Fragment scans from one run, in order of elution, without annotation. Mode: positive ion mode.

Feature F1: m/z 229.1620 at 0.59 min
strong | 70.0691; 123.0989
medium | 84.0481; 84.0861; 91.0589; 122.0969; 137.1128; 147.0973; 151.0909; 173.1165

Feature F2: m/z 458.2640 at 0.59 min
strong | 110.0757; 169.1143; 178.1394
medium | 70.0680; 112.0911; 120.0866; 127.0923; 217.1450; 223.1615; 430.2654

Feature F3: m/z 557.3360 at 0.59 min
strong | 239.1581; 529.3411
medium | 127.0908; 155.0872; 167.0952; 169.1158; 197.1103; 217.1422; 256.1863; 413.2370

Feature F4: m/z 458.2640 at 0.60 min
strong | 110.0750; 112.0899; 169.1145
medium | 70.0694; 155.0877; 178.1384; 197.1096; 217.1390; 223.1673; 430.2693

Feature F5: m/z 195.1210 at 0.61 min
strong | 70.0695; 98.0626; 125.0755
medium | 80.0567; 94.0683; 97.0846; 122.1014; 123.0972; 135.0999; 167.1227

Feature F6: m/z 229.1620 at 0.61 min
strong | 70.0687; 95.0644
medium | 68.0517; 72.0824; 84.0483; 84.0865; 86.0957; 98.0664; 123.0957; 146.0936

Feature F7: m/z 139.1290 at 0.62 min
strong | 123.0971
medium | 80.0543; 82.0697; 95.0642; 109.0810; 124.1026
weak | 67.0459; 96.0865; 106.0706; 107.0756

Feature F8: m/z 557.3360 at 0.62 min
strong | 263.1487
medium | 70.0693; 264.1507; 360.2030
weak | 98.0647; 120.0856; 126.0589; 171.1564; 361.2075; 529.3403

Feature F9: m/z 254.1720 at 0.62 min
strong | 98.0647; 125.0764; 167.1252; 195.1205
medium | 70.0688; 122.1024
weak | 99.0687; 126.0783; 154.0802; 196.1224

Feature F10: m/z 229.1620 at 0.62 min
strong | 70.0691
medium | 71.0725; 95.0653; 98.0650; 130.0633; 137.1144; 142.0557; 175.1274
weak | 158.1026; 160.0956

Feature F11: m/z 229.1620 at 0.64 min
strong | 70.0688; 175.1290
medium | 84.0849; 91.0590; 118.0659; 141.0681
weak | 72.0903; 98.0654; 130.0681; 161.1114

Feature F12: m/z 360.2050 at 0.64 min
strong | 70.0690; 120.0853
medium | 116.0752
weak | 71.0733; 98.0648; 103.0583; 121.0889; 217.1415; 263.1492

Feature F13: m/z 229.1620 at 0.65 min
strong | 70.0694
medium | 118.0687; 135.0987; 160.1067; 175.1279
weak | 77.0436; 94.0700; 95.0632; 137.1115; 145.0809

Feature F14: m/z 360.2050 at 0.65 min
strong | 120.0855
medium | 116.0747; 217.1404
weak | 121.0907; 123.0997; 135.1001; 137.1091; 138.1212; 146.0579; 263.1494

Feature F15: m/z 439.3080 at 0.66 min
strong | 70.0691; 183.1559
medium | 86.1006; 98.0642; 116.0755; 184.1597; 211.1519; 229.1627
weak | 126.0605; 212.1547

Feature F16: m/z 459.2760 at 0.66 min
strong | 70.0691; 263.1478
medium | 98.0646; 126.0599; 169.1395; 251.1450; 264.1509; 360.2029; 364.2330
weak | 318.2261

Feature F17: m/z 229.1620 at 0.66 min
strong | 70.0695; 175.1285
medium | 86.1020; 109.0830; 118.0676; 130.0684; 137.1135; 159.0964; 173.1125; 189.1425

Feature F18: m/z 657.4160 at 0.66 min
strong | 263.1479
medium | 171.1553; 199.1512; 264.1506; 360.2029
weak | 70.0694; 126.0600; 169.1396; 197.1356; 361.2051

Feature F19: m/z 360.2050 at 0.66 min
strong | 70.0691; 120.0861
medium | 116.0751
weak | 71.0741; 98.0626; 103.0597; 104.0593; 121.0896; 217.1422; 263.1535

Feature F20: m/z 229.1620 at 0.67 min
strong | 70.0679
medium | 86.1012; 95.0639; 137.1159; 159.0970; 175.1280
weak | 98.0647; 103.0585; 117.0626; 199.1255

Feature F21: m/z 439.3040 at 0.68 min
strong | 70.0691; 183.1558
medium | 86.1007; 98.0641; 116.0752; 211.1519; 229.1619
weak | 126.0597; 184.1591; 230.1659

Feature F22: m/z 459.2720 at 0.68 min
strong | 70.0689; 263.1478
medium | 98.0643; 126.0598; 169.1401; 251.1447; 264.1504; 360.2030; 364.2331
weak | 318.2241

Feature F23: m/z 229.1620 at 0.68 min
strong | 70.0690; 175.1301
medium | 86.1001; 93.0611; 94.0708; 109.0801; 115.0573; 143.0718; 160.1055; 173.1136

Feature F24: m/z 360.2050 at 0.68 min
strong | 70.0691; 120.0856
medium | 116.0751
weak | 91.0587; 98.0633; 103.0569; 121.0906; 217.1422; 263.1363; 263.1571

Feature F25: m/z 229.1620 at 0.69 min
strong | 70.0701; 175.1291
medium | 91.0608; 106.0775; 115.0587; 117.0643; 130.0710; 131.0740; 143.0760; 160.1070

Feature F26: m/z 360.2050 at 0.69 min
strong | 120.0850
medium | 217.1414; 263.1463
weak | 103.0581; 116.0741; 121.0896; 123.0982; 149.1136; 210.0557; 218.1495

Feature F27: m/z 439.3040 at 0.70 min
strong | 70.0689; 183.1560
medium | 86.1008; 98.0640; 116.0756; 211.1514; 229.1630
weak | 126.0591; 184.1595; 212.1536

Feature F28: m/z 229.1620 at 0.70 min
strong | 70.0689; 175.1264
medium | 86.1004; 91.0566; 99.0638; 118.0701; 130.0641; 143.0793; 162.0674
weak | 161.1134

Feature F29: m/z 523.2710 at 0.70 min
strong | 120.0856; 136.0809
medium | 70.0688; 116.0755; 217.1407; 233.1358
weak | 91.0576; 137.0855; 261.1317; 263.1467

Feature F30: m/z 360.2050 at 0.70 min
strong | 70.0691; 120.0851
medium | 116.0747
weak | 71.0721; 98.0640; 103.0571; 121.0909; 217.1426; 229.1644; 263.1509

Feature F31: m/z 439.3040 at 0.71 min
strong | 70.0692; 183.1557
medium | 86.1003; 98.0641; 116.0753; 211.1515; 229.1634
weak | 71.0728; 126.0598; 184.1585

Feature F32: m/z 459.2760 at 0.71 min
strong | 70.0691; 263.1488
medium | 98.0641; 126.0593; 169.1390; 251.1460; 264.1522; 360.2025; 364.2322
weak | 72.0846

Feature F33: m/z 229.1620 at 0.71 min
strong | 70.0691
medium | 71.0731; 83.0615; 95.0654; 115.0554; 123.0956; 143.0811; 157.0967; 159.0966; 175.1308

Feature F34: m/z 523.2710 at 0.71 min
strong | 120.0857; 136.0811; 217.1410
medium | 70.0691; 116.0750; 233.1366
weak | 91.0588; 245.1366; 261.1322; 263.1468

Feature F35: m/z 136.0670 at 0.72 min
strong | 119.0401
medium | 92.0287; 136.0670
weak | 94.0446; 109.0558; 120.0424

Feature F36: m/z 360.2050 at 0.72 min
strong | 70.0688; 120.0854
medium | 116.0759
weak | 71.0710; 98.0644; 103.0570; 118.0746; 121.0881; 217.1424; 263.1493

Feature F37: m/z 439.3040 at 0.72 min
strong | 70.0692; 183.1560
medium | 86.1007; 98.0640; 116.0758; 184.1593; 211.1520; 229.1622
weak | 71.0728; 126.0597

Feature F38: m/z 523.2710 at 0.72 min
strong | 120.0857; 136.0810
medium | 70.0695; 116.0760; 217.1408; 233.1370
weak | 91.0579; 137.0850; 261.1335; 263.1475

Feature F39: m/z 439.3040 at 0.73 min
strong | 70.0689; 183.1558
medium | 86.1006; 98.0639; 116.0751; 184.1596; 211.1513; 229.1623
weak | 71.0723; 126.0611

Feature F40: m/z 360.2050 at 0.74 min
strong | 70.0686; 120.0862
medium | 116.0754
weak | 71.0734; 103.0611; 121.0891; 137.1081; 144.0790; 217.1409; 263.1455

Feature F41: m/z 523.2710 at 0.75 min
strong | 120.0857; 136.0812
medium | 70.0695; 116.0751; 217.1409; 233.1371
weak | 137.0852; 245.1355; 261.1313; 263.1501

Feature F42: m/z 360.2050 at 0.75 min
strong | 70.0691; 120.0854
medium | 116.0756
weak | 98.0638; 103.0584; 104.0584; 121.0904; 135.0965; 217.1403; 263.1535

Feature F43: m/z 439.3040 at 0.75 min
strong | 70.0690; 183.1555
medium | 86.1009; 98.0641; 116.0755; 211.1518; 229.1622
weak | 126.0588; 184.1589; 326.2150

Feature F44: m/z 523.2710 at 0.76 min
strong | 120.0855; 136.0809; 217.1404
medium | 70.0690; 116.0755; 233.1375
weak | 218.1417; 245.1354; 261.1330; 263.1450

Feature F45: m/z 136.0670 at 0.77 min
strong | 119.0402
medium | 92.0288; 136.0675
weak | 67.0328; 91.0590; 93.0304; 94.0443; 109.0564; 120.0434

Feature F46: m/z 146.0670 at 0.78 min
strong | 91.0586
medium | 77.0428; 89.0440; 117.0611; 118.0710
weak | 65.0435; 78.0463; 90.0497; 92.0618; 104.0606

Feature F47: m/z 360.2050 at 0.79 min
strong | 120.0869
medium | 142.1277; 263.1508
weak | 116.0745; 121.0901; 181.1070; 199.1268; 217.1341; 224.1561; 237.1628

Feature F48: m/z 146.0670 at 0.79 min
strong | 91.0586
medium | 77.0427; 89.0431; 90.0506; 117.0630; 118.0698
weak | 78.0464; 92.0614; 104.0607; 128.0578

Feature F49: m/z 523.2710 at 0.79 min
strong | 120.0853; 136.0812; 217.1414
medium | 70.0688; 116.0755; 137.0833; 233.1363
weak | 91.0579; 261.1334; 263.1489

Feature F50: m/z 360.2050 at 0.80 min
strong | 70.0688; 120.0858
medium | 103.0574; 116.0759
weak | 91.0542; 98.0656; 137.1108; 142.1293; 217.1409; 287.1553

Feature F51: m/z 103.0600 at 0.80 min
strong | 77.0424
medium | 103.0592
weak | 74.0181; 75.0269; 76.0337; 78.0443

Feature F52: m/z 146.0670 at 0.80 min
strong | 91.0586
medium | 89.0427; 90.0504; 117.0623; 118.0694
weak | 65.0419; 77.0428; 78.0431; 92.0619; 103.0571

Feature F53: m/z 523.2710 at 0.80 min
strong | 120.0857; 136.0812; 217.1412
medium | 70.0693; 116.0756; 233.1366; 261.1320
weak | 137.0854; 245.1370; 263.1454

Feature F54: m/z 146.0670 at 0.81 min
strong | 91.0588
medium | 89.0436; 90.0499; 117.0626; 118.0693
weak | 92.0619; 116.0606; 119.0718; 128.0579; 144.0809

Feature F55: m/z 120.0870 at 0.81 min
strong | 77.0427
medium | 91.0585; 103.0588
weak | 65.0424; 78.0464; 92.0615; 102.0508; 104.0600; 118.0695; 120.0861

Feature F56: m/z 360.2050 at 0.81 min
strong | 70.0695; 120.0858
medium | 116.0751; 217.1461
weak | 86.0975; 91.0583; 98.0664; 130.0704; 139.1170; 142.1286

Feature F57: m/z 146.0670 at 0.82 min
strong | 91.0583
medium | 77.0426; 89.0427; 90.0493; 117.0620; 118.0698
weak | 78.0449; 92.0621; 93.0718; 116.0620

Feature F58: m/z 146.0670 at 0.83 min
strong | 91.0588
medium | 89.0419; 90.0491; 116.0633; 117.0625; 118.0692
weak | 92.0609; 103.0673; 104.0601; 144.0837

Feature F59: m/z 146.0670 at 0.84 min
strong | 91.0582
medium | 77.0428; 89.0419; 90.0488; 117.0622; 118.0691
weak | 65.0429; 78.0443; 92.0610; 116.0615

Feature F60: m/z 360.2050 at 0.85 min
strong | 70.0693; 120.0852
medium | 96.0818; 103.0582; 116.0747; 121.0905; 136.0662
weak | 76.0323; 91.0582; 142.1271
